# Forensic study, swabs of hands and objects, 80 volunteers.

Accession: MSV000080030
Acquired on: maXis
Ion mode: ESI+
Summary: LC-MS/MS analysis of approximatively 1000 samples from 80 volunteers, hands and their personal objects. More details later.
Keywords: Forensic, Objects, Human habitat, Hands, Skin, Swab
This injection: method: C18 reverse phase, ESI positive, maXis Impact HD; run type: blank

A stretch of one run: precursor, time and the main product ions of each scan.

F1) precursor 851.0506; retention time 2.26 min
193.9909/8
257.9351/10
273.2374/8
307.9702/11
326.2270/10
330.8715/12
359.9407/8
391.9359/8
451.9729/12
452.9370/8
469.9876/8
471.9617/12
508.0941/10
533.1157/8
542.9601/9
543.9472/15
563.9668/8
567.9344/10
569.2664/10
594.0078/8
598.2061/8
635.9597/14
675.9844/18
676.1215/8
715.2635/8
765.9572/9
808.0026/100
809.0019/18

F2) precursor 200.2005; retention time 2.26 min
97.9928/34
102.0905/89
111.1151/89
132.0665/88
133.8544/15
158.0010/72
164.9625/91
176.0685/82
183.1024/100
185.2267/55

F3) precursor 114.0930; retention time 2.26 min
87.0416/48
94.5543/100

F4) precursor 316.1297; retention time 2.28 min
106.0385/30
149.0592/100
149.0994/22
150.0598/21
165.1002/17
223.0813/31
273.8881/31
275.1529/24
282.2213/7
286.1017/37
314.2037/22

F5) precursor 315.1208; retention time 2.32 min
106.0488/16
149.0621/100
149.8092/5
150.0619/17
195.0972/14
256.2681/11
269.0933/19
276.9599/15
291.0661/10
310.9181/17
312.1181/11

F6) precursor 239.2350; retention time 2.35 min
85.1015/54
89.0617/91
95.0866/80
123.1329/62
141.0978/98
151.1455/62
181.0222/32
195.1305/100

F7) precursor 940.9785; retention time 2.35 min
397.0410/55
433.9417/55
483.2979/32
499.1541/55
521.0400/63
574.1620/100
604.8806/43
605.3990/41
606.6812/43
606.7546/52
653.3051/32
659.8454/19
663.8651/77
706.4020/72
711.5468/41
717.9242/76
746.9691/25
789.9589/55
790.0092/33
806.2165/20
822.0526/53
832.0284/93
849.4236/55
858.0257/77
901.9845/40
922.0171/37
931.9066/45

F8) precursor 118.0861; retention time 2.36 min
87.5486/27
118.0849/100

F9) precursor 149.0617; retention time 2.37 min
94.9915/62
105.0337/38
149.0584/100

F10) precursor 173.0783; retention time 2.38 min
128.0335/100
129.0477/95
130.9766/82
155.1044/100
156.1373/75

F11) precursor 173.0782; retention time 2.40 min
93.0678/27
118.9059/49
125.9681/38
143.9932/30
150.0063/35
154.0973/33
173.0784/100

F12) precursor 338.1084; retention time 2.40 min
85.0996/49
151.0965/10
183.0901/59
208.0986/41
220.9045/59
225.0602/35
235.9334/69
251.0661/51
278.0492/23
278.1851/46
279.1142/62
279.1408/56
280.2279/37
303.2370/56
319.2878/23
331.2063/59
336.0149/31
336.1716/38
338.1061/100
